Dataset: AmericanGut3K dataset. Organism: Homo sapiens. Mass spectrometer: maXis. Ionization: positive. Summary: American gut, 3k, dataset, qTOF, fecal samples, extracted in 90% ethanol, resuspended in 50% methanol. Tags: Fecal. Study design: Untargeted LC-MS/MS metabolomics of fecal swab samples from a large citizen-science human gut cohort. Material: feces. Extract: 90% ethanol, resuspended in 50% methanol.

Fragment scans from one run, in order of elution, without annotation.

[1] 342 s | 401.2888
115.958 / 456
117.956 / 589
125.024 / 532
133.976 / 1198
210.921 / 475
223.132 / 608
236.931 / 570
245.930 / 856
246.919 / 494
306.973 / 456
356.997 / 532
367.001 / 1388
377.000 / 513
378.003 / 912
379.055 / 570
381.236 / 894
399.261 / 760
401.286 / 10000

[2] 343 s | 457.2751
169.105 / 442
236.987 / 577
257.137 / 423
263.198 / 385
296.825 / 596
351.226 / 519
353.242 / 308
354.248 / 577
411.273 / 1577
434.034 / 673
452.735 / 442
452.988 / 692
457.277 / 10000

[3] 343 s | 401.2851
128.943 / 554
151.979 / 626
223.164 / 578
223.206 / 747
307.209 / 723
316.980 / 723
332.233 / 651
349.065 / 674
355.288 / 795
367.001 / 747
368.997 / 747
369.997 / 651
376.996 / 1494
378.000 / 2096
378.999 / 771
399.258 / 771
399.302 / 578
401.288 / 10000

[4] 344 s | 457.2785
96.924 / 482
120.027 / 597
155.083 / 693
240.992 / 443
262.033 / 462
268.954 / 482
304.945 / 443
332.994 / 674
344.150 / 616
346.145 / 520
369.228 / 443
369.987 / 751
406.092 / 443
411.271 / 1060
415.224 / 443
416.228 / 501
454.372 / 732
457.279 / 10000

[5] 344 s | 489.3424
112.993 / 897
118.052 / 1130
137.136 / 831
155.033 / 897
172.996 / 565
225.121 / 532
291.939 / 897
325.049 / 731
331.228 / 1130
385.124 / 565
407.777 / 698
413.310 / 631
416.206 / 764
426.078 / 631
487.331 / 1827
489.338 / 10000

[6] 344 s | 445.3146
108.954 / 707
119.060 / 771
145.026 / 868
214.986 / 1222
384.204 / 675
385.168 / 836
387.870 / 964
405.175 / 1222
443.050 / 1029
443.170 / 515
443.244 / 515
445.313 / 10000

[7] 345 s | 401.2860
133.066 / 868
137.096 / 900
205.944 / 707
209.097 / 900
229.923 / 771
247.941 / 1093
248.833 / 740
298.225 / 1061
309.955 / 1158
315.984 / 1029
356.039 / 1254
356.990 / 1287
369.046 / 740
377.001 / 2507
387.015 / 964
399.264 / 1158
399.302 / 740
401.288 / 10000

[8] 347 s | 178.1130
91.053 / 1964
114.970 / 2768
119.048 / 10000
125.963 / 1696
135.929 / 2589
152.972 / 3304
155.975 / 1964
162.024 / 1964
173.207 / 1429

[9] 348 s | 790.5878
117.085 / 2222
196.030 / 2666
233.171 / 2888
377.018 / 3000
407.302 / 2666
531.662 / 2111
609.370 / 2222
633.036 / 2222
668.907 / 2666
669.389 / 2333
697.513 / 3110
704.009 / 3667
721.181 / 2333
729.931 / 2888
760.472 / 2444
768.706 / 2111
788.221 / 2222
790.578 / 10000

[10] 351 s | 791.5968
99.082 / 5800
117.093 / 10000
157.121 / 5925
175.128 / 6046
182.979 / 2963
184.061 / 3703
233.180 / 5676
239.056 / 3208
291.224 / 6786
314.896 / 2838
357.204 / 2838
359.219 / 2838
413.895 / 4690
560.142 / 4073
580.119 / 3333
661.468 / 5060
730.965 / 3580
773.549 / 3580

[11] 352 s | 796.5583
158.951 / 169
198.121 / 169
253.959 / 183
315.165 / 220
438.203 / 227
448.152 / 286
475.015 / 161
523.482 / 161
582.017 / 191
622.412 / 191
660.006 / 198
669.440 / 213
723.222 / 191
753.887 / 198
769.422 / 176
792.595 / 476
794.981 / 176
796.553 / 10000

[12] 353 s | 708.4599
87.080 / 1048
101.095 / 1310
180.991 / 749
197.033 / 1011
281.101 / 1348
413.194 / 899
416.322 / 1048
527.080 / 973
551.752 / 824
661.402 / 786
661.450 / 2284
661.542 / 749
663.446 / 861
664.444 / 674
671.045 / 861
685.100 / 711
705.469 / 1048
708.461 / 10000

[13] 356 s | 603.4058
179.067 / 5000
265.862 / 4763
266.037 / 4286
285.904 / 5954
290.929 / 6429
441.814 / 4048
471.902 / 6668
491.208 / 5714
546.388 / 5240
560.965 / 4048
561.358 / 3811
571.178 / 10000
585.013 / 4048
601.194 / 4526

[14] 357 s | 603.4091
88.047 / 627
157.112 / 1097
162.073 / 596
188.955 / 784
190.951 / 533
273.160 / 564
281.976 / 564
317.052 / 753
388.073 / 564
415.192 / 1066
479.859 / 815
572.864 / 533
586.992 / 502
600.062 / 627
603.414 / 10000

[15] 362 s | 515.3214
87.042 / 697
185.099 / 637
247.006 / 606
307.065 / 667
311.910 / 757
319.026 / 818
320.975 / 697
335.011 / 757
353.235 / 637
366.973 / 637
413.225 / 606
455.172 / 637
472.985 / 576
473.015 / 818
477.286 / 576
481.968 / 970
513.348 / 848
515.315 / 10000

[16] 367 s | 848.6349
117.093 / 3647
157.125 / 1658
176.128 / 1326
176.879 / 2155
233.167 / 1215
344.177 / 994
421.227 / 1050
651.039 / 994
696.995 / 1050
708.022 / 2100
724.835 / 1934
731.033 / 1326
746.026 / 1768
763.916 / 1326
808.966 / 1050
832.609 / 2045
845.930 / 1215
848.641 / 10000

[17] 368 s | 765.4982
187.924 / 466
213.160 / 688
244.060 / 324
322.049 / 587
356.025 / 445
441.136 / 385
450.237 / 466
662.453 / 364
719.384 / 648
719.488 / 1133
721.065 / 567
739.979 / 506
746.995 / 547
761.541 / 445
762.577 / 425
762.860 / 526
763.710 / 344
765.499 / 10000

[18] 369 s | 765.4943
87.043 / 829
382.168 / 486
482.996 / 657
521.059 / 972
573.971 / 800
583.030 / 657
617.986 / 600
706.979 / 857
707.143 / 685
718.138 / 771
719.482 / 2571
719.530 / 685
722.965 / 629
765.498 / 10000

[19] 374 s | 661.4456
80.948 / 690
159.112 / 453
260.055 / 539
317.212 / 582
329.205 / 646
401.203 / 1035
406.127 / 603
415.030 / 453
439.203 / 690
492.993 / 453
540.009 / 517
608.415 / 539
619.966 / 453
627.479 / 431
658.312 / 539
658.387 / 668
659.281 / 453
661.447 / 10000

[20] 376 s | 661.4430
157.127 / 785
193.933 / 684
229.230 / 684
255.927 / 557
279.945 / 608
301.146 / 506
315.180 / 608
316.254 / 557
381.257 / 582
425.286 / 582
445.304 / 962
537.431 / 810
543.266 / 481
545.172 / 532
568.994 / 582
608.430 / 810
628.116 / 734
661.452 / 10000

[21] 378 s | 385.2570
86.094 / 496
95.085 / 521
123.103 / 670
174.218 / 894
202.055 / 819
209.016 / 819
225.045 / 1514
227.023 / 645
249.117 / 745
252.914 / 819
299.067 / 645
365.788 / 645
368.376 / 521
369.332 / 670
383.168 / 546
383.272 / 521
383.316 / 471
385.256 / 10000

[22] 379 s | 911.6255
177.135 / 558
201.113 / 392
255.156 / 454
283.178 / 413
635.879 / 599
666.933 / 703
688.214 / 847
810.098 / 351
812.000 / 454
907.680 / 413
911.634 / 10000

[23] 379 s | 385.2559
109.067 / 504
143.063 / 680
188.088 / 504
211.148 / 439
217.191 / 724
225.049 / 724
229.196 / 548
279.218 / 614
339.230 / 548
343.059 / 548
343.132 / 482
347.177 / 417
349.255 / 636
355.176 / 614
368.371 / 439
371.095 / 482
385.258 / 10000

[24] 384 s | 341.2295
129.073 / 535
137.056 / 535
140.964 / 660
142.977 / 1132
151.149 / 723
205.115 / 881
229.098 / 598
251.215 / 912
264.927 / 598
299.195 / 503
324.202 / 944
341.229 / 10000

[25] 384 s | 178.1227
91.051 / 1003
119.052 / 2949
155.972 / 517
178.124 / 10000

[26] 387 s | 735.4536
233.186 / 540
271.068 / 590
276.168 / 491
361.043 / 565
376.249 / 639
389.244 / 540
392.324 / 614
453.248 / 540
552.563 / 836
555.369 / 688
644.424 / 565
689.442 / 2433
690.469 / 762
732.517 / 958
732.584 / 565
733.505 / 516
733.569 / 958
735.450 / 10000

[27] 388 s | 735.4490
87.044 / 509
136.926 / 460
153.071 / 443
156.075 / 542
175.135 / 476
219.913 / 608
375.253 / 542
401.203 / 657
437.217 / 608
488.583 / 460
545.830 / 493
616.396 / 427
631.397 / 509
634.959 / 493
647.394 / 723
660.030 / 493
689.459 / 1133
735.458 / 10000

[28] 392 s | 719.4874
117.092 / 468
164.933 / 493
203.131 / 542
351.319 / 788
413.730 / 468
437.219 / 591
478.769 / 443
560.047 / 640
572.252 / 468
640.931 / 394
665.501 / 468
677.420 / 542
715.503 / 566
716.536 / 616
719.496 / 10000

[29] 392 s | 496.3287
117.088 / 1322
186.121 / 983
211.069 / 746
221.138 / 1017
222.963 / 916
227.205 / 779
304.830 / 814
307.109 / 814
307.211 / 746
353.154 / 1085
438.223 / 847
452.953 / 881
475.092 / 1119
481.302 / 1119
485.345 / 1152
493.305 / 814
494.580 / 1423
496.333 / 10000

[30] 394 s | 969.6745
129.102 / 729
197.113 / 677
373.202 / 703
410.071 / 547
475.995 / 469
559.279 / 521
567.299 / 703
575.190 / 469
617.900 / 495
806.946 / 469
875.252 / 625
906.927 / 781
950.891 / 729
965.722 / 1381
966.054 / 729
966.904 / 469
967.581 / 495
969.662 / 10000

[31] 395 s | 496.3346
117.093 / 571
175.137 / 1057
176.102 / 800
215.146 / 1829
233.165 / 571
234.176 / 543
257.244 / 972
279.146 / 571
327.825 / 685
331.182 / 829
369.149 / 543
404.186 / 771
445.786 / 714
471.826 / 829
476.289 / 657
493.288 / 457
494.561 / 829
496.334 / 10000

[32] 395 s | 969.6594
101.095 / 496
163.019 / 545
164.929 / 612
291.217 / 446
367.259 / 496
408.306 / 331
443.282 / 364
470.221 / 463
510.048 / 529
554.300 / 364
656.315 / 446
661.447 / 446
713.080 / 380
717.210 / 430
884.972 / 380
904.046 / 347
932.791 / 364
969.672 / 10000

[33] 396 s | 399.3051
95.085 / 503
135.106 / 829
139.039 / 528
140.070 / 603
187.109 / 578
189.051 / 578
196.129 / 754
294.850 / 779
343.216 / 553
353.217 / 603
354.179 / 678
364.375 / 829
378.000 / 628
380.313 / 578
387.009 / 1055
397.166 / 477
397.307 / 653
399.311 / 10000

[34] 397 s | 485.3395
117.088 / 10000
123.079 / 3501
141.161 / 3000
142.951 / 3501
159.134 / 5498
186.120 / 5332
209.049 / 5669
252.198 / 4333
275.205 / 3999
319.961 / 3333
341.165 / 3667
413.015 / 3333
421.113 / 3167
442.263 / 3501
470.277 / 4834
474.153 / 5669
483.366 / 5498

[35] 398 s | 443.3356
107.085 / 315
125.036 / 420
126.064 / 360
221.145 / 300
226.890 / 255
264.905 / 345
343.014 / 240
343.213 / 315
355.166 / 330
386.163 / 450
386.257 / 255
424.979 / 405
441.278 / 315
441.334 / 510
441.510 / 435
443.337 / 10000

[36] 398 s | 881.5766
221.982 / 570
235.145 / 544
417.269 / 518
490.306 / 440
515.200 / 725
519.260 / 751
672.212 / 674
736.507 / 466
775.972 / 777
796.551 / 648
819.356 / 518
840.931 / 466
862.582 / 466
872.321 / 414
878.651 / 440
881.584 / 10000

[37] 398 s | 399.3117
91.943 / 328
151.984 / 297
167.061 / 453
182.969 / 344
228.909 / 422
234.292 / 484
315.193 / 531
329.952 / 359
333.261 / 562
357.105 / 391
375.956 / 281
376.995 / 484
379.005 / 328
386.992 / 516
391.232 / 828
393.210 / 297
397.291 / 484
399.310 / 10000

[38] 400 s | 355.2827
93.042 / 1250
111.046 / 641
111.062 / 801
113.085 / 833
117.072 / 865
131.089 / 1571
139.083 / 705
147.082 / 897
179.084 / 897
283.231 / 641
313.286 / 833
316.155 / 705
331.301 / 2147
332.323 / 545
341.195 / 1186
352.174 / 705
353.231 / 737
355.280 / 10000

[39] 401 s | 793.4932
89.050 / 399
284.999 / 385
352.225 / 355
445.269 / 325
528.137 / 444
569.692 / 325
617.886 / 355
644.453 / 444
648.241 / 340
678.324 / 370
701.300 / 370
747.407 / 370
747.510 / 1021
748.500 / 473
749.499 / 651
757.000 / 340
789.548 / 681
793.498 / 10000

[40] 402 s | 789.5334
86.991 / 2998
87.043 / 4749
120.083 / 2875
158.137 / 3498
197.104 / 2624
203.133 / 4249
217.062 / 3749
217.953 / 3375
357.192 / 3124
411.313 / 3749
427.814 / 3124
440.217 / 3498
573.368 / 3375
659.464 / 3250
687.890 / 2750
727.330 / 2998
747.496 / 10000
747.651 / 2750

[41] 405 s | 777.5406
118.124 / 732
149.098 / 1146
158.125 / 892
203.123 / 955
255.092 / 605
284.280 / 637
297.236 / 573
298.094 / 669
355.276 / 637
515.221 / 732
586.409 / 828
601.404 / 637
659.235 / 605
720.567 / 637
735.503 / 701
744.409 / 796
773.583 / 1210
777.536 / 10000

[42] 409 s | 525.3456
81.031 / 1000
89.058 / 1793
117.090 / 724
133.086 / 1483
134.090 / 1000
140.071 / 1138
186.125 / 966
203.180 / 690
327.206 / 2379
371.240 / 828
387.868 / 1138
447.293 / 828
483.023 / 897
487.229 / 862
509.392 / 759
522.080 / 897
522.749 / 1104
525.350 / 10000

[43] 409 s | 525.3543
82.033 / 482
128.149 / 430
133.090 / 430
134.049 / 637
164.931 / 430
175.127 / 465
176.135 / 447
177.114 / 930
217.167 / 516
221.136 / 585
327.202 / 2546
387.208 / 516
464.950 / 482
507.423 / 482
507.819 / 482
509.401 / 1859
510.393 / 706
525.352 / 10000

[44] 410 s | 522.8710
91.074 / 7002
117.068 / 5000
117.090 / 6499
124.935 / 4250
175.135 / 7002
183.202 / 7749
186.132 / 10000
200.857 / 5000
205.150 / 5249
208.923 / 5752
221.136 / 6250
244.160 / 6250
302.218 / 7998
303.207 / 6748
327.205 / 10000
345.234 / 6250
407.181 / 5498
519.263 / 4250

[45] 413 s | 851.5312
208.215 / 947
222.883 / 858
266.280 / 799
283.254 / 621
310.111 / 740
329.200 / 681
391.916 / 651
401.212 / 1036
457.285 / 740
584.940 / 651
691.944 / 621
701.476 / 1036
779.328 / 651
805.531 / 1953
824.524 / 769
830.553 / 740
848.596 / 887
851.532 / 10000

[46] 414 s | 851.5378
87.045 / 417
183.054 / 320
313.281 / 431
328.193 / 375
349.313 / 333
355.273 / 347
369.334 / 403
395.043 / 375
508.986 / 320
551.029 / 320
595.255 / 333
723.770 / 333
748.473 / 333
805.536 / 889
842.998 / 486
847.576 / 375
848.605 / 1028
851.539 / 10000

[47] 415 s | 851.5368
87.042 / 845
139.074 / 313
262.888 / 282
277.154 / 271
321.222 / 303
601.894 / 303
615.307 / 323
631.403 / 251
697.398 / 334
763.502 / 522
787.427 / 261
805.517 / 647
810.981 / 345
833.018 / 261
840.573 / 261
847.580 / 1221
848.573 / 637
851.537 / 10000

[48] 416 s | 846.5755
87.044 / 5254
203.121 / 943
233.157 / 1246
257.187 / 1145
268.154 / 1246
331.197 / 1010
337.221 / 1077
339.242 / 808
355.293 / 1044
504.122 / 943
530.061 / 808
660.371 / 943
759.482 / 1044
805.540 / 1010
806.527 / 1044
824.950 / 842
844.454 / 943
846.579 / 10000

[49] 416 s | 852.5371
164.928 / 1592
240.974 / 1062
301.142 / 974
407.792 / 796
412.736 / 885
413.254 / 885
454.831 / 1239
567.294 / 1062
589.340 / 1062
690.627 / 1682
747.485 / 1505
748.506 / 1239
805.468 / 1549
805.529 / 7166
806.543 / 1771
818.509 / 1372
835.784 / 974
852.533 / 10000

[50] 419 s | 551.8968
177.111 / 5137
195.115 / 5947
203.130 / 6216
223.135 / 7568
227.196 / 7568
245.927 / 6758
312.216 / 4595
362.254 / 4324
385.159 / 5405
423.886 / 8110
436.813 / 7568
440.226 / 5947
465.336 / 7295
476.993 / 4866
491.400 / 5947
493.344 / 4866
510.012 / 10000
533.016 / 4324

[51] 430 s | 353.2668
75.026 / 654
117.076 / 677
148.084 / 654
149.099 / 677
184.067 / 934
209.189 / 654
230.094 / 1145
230.147 / 748
281.305 / 841
310.311 / 701
313.288 / 1986
331.301 / 5913
331.873 / 654
332.306 / 1472
333.304 / 701
349.307 / 1519
350.330 / 864
353.270 / 10000

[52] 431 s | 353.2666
85.044 / 561
102.038 / 608
109.099 / 561
131.092 / 701
135.090 / 1262
147.120 / 795
153.164 / 701
310.313 / 1355
312.319 / 631
313.295 / 1589
316.115 / 864
331.302 / 3809
332.306 / 1519
335.334 / 631
338.352 / 795
349.312 / 1636
350.303 / 1075
353.269 / 10000

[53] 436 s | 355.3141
78.004 / 961
79.022 / 1666
93.043 / 1130
99.909 / 932
103.056 / 1554
113.077 / 904
117.074 / 2457
125.061 / 904
131.089 / 3135
135.094 / 904
147.082 / 1526
310.318 / 1694
313.294 / 2345
331.304 / 10000
332.307 / 2288
349.316 / 2062
350.313 / 1412
353.276 / 2034

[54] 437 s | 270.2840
95.088 / 9193
113.127 / 10000
123.090 / 7843
139.927 / 5679
210.261 / 8650
228.241 / 6761
253.217 / 5407

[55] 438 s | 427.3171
81.067 / 5790
133.989 / 10000
149.128 / 8421
171.143 / 6579
259.292 / 4738
271.204 / 5528
281.935 / 6579
339.077 / 4476
382.303 / 4738
425.415 / 7369

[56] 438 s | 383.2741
119.051 / 903
131.044 / 806
184.887 / 1000
213.096 / 613
241.222 / 903
251.272 / 710
330.286 / 645
338.818 / 581
359.337 / 1000
361.787 / 548
381.165 / 1194
383.278 / 10000

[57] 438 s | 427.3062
110.097 / 295
127.014 / 590
177.152 / 417
247.204 / 451
336.321 / 365
360.849 / 347
380.281 / 312
410.269 / 295
425.289 / 382
427.302 / 10000

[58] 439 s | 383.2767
87.044 / 1098
95.014 / 477
125.099 / 477
129.046 / 907
143.013 / 525
210.063 / 620
220.134 / 477
231.016 / 645
253.143 / 501
299.305 / 549
320.282 / 645
337.373 / 716
354.923 / 859
364.243 / 453
381.202 / 549
381.294 / 549
381.341 / 549
383.275 / 10000

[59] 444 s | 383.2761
89.062 / 778
105.044 / 599
109.099 / 459
121.103 / 499
125.098 / 778
130.081 / 679
140.967 / 718
143.016 / 1317
171.084 / 619
184.890 / 379
196.250 / 499
325.189 / 499
337.850 / 539
358.877 / 479
364.258 / 419
368.272 / 519
381.310 / 419
383.276 / 10000

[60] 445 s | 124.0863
83.045 / 595
83.060 / 1389
109.960 / 595
124.089 / 10000

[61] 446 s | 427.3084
290.974 / 465
311.293 / 426
317.128 / 543
427.304 / 10000

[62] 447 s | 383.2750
132.989 / 439
143.013 / 565
149.131 / 377
178.122 / 377
187.109 / 670
242.260 / 732
338.352 / 565
363.330 / 460
365.294 / 586
375.972 / 586
381.185 / 502
381.224 / 377
381.329 / 544
383.278 / 10000

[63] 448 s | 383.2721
130.035 / 7738
166.087 / 8386
245.120 / 6128
338.338 / 7097
345.265 / 6128
365.338 / 5807
366.346 / 10000

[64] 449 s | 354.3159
77.004 / 625
97.030 / 938
98.104 / 601
99.061 / 625
111.115 / 697
131.091 / 986
251.282 / 769
293.277 / 1082
295.282 / 1082
313.289 / 3052
314.290 / 1058
331.304 / 10000
332.302 / 2163
334.854 / 673
337.312 / 625
349.316 / 2812
350.324 / 1274
354.319 / 3101

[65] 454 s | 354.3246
75.026 / 2625
77.003 / 1602
93.033 / 1234
95.017 / 1234
111.119 / 1917
117.073 / 1181
131.087 / 1102
145.106 / 1312
147.088 / 814
233.199 / 892
262.245 / 1076
313.293 / 3674
314.292 / 1076
331.303 / 10000
332.313 / 2520
333.315 / 814
349.311 / 2598
352.284 / 1260

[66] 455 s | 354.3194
75.027 / 1467
81.072 / 671
86.011 / 945
97.013 / 796
117.076 / 1368
131.088 / 1294
139.079 / 671
145.117 / 771
157.164 / 771
193.243 / 746
283.215 / 846
313.290 / 4055
331.302 / 10000
331.824 / 1119
332.297 / 1965
333.299 / 671
338.343 / 945
354.324 / 9155

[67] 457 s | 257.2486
81.068 / 853
85.101 / 853
88.076 / 682
97.068 / 1433
97.100 / 1024
103.074 / 1296
109.101 / 819
121.094 / 1365
125.131 / 990
133.089 / 785
139.122 / 1092
141.129 / 682
150.117 / 819
156.092 / 1126
187.166 / 922
201.197 / 785
235.164 / 853
257.251 / 10000

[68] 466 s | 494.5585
224.876 / 5554
238.905 / 7223
271.152 / 5835
367.019 / 5835
370.802 / 10000
386.059 / 6667
404.736 / 4722
433.259 / 9168
455.198 / 7499
485.796 / 5000

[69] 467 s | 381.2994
124.114 / 753
267.044 / 753
268.259 / 878
321.314 / 659
328.108 / 1035
338.342 / 2852
361.861 / 847
365.229 / 847
370.821 / 847
379.188 / 1035
381.295 / 10000

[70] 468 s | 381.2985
111.080 / 818
135.114 / 563
151.073 / 409
171.118 / 870
184.877 / 588
233.231 / 793
320.133 / 409
321.194 / 742
338.337 / 1995
339.344 / 409
379.176 / 716
381.300 / 10000

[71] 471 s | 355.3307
76.027 / 646
77.006 / 670
87.026 / 765
95.007 / 765
107.057 / 622
125.097 / 670
131.088 / 3755
142.124 / 789
237.227 / 837
251.279 / 694
300.788 / 909
303.276 / 765
310.314 / 957
313.292 / 1483
331.306 / 10000
337.233 / 933
349.303 / 1220
350.313 / 1005

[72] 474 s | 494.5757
143.107 / 665
147.112 / 585
222.100 / 745
239.170 / 1011
277.093 / 532
277.209 / 692
282.865 / 692
283.172 / 638
283.789 / 585
353.682 / 665
376.200 / 905
430.744 / 532
436.418 / 878
452.045 / 665
466.385 / 638
491.655 / 532
492.546 / 692
494.571 / 10000

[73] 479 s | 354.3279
77.003 / 1254
79.017 / 1061
95.017 / 1093
99.065 / 868
107.053 / 1061
117.074 / 1833
131.093 / 1061
139.076 / 1190
147.082 / 1512
148.086 / 965
163.115 / 1029
264.111 / 1093
293.263 / 868
309.799 / 1190
313.295 / 2412
331.299 / 10000
332.306 / 2766
338.349 / 933

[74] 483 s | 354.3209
93.036 / 789
95.017 / 1481
111.061 / 855
117.071 / 855
118.064 / 954
147.078 / 1184
149.099 / 789
196.109 / 1086
201.169 / 822
238.176 / 789
313.290 / 4573
314.300 / 921
331.299 / 10000
332.312 / 2830
349.319 / 1908
350.051 / 822
350.305 / 954
354.316 / 2961
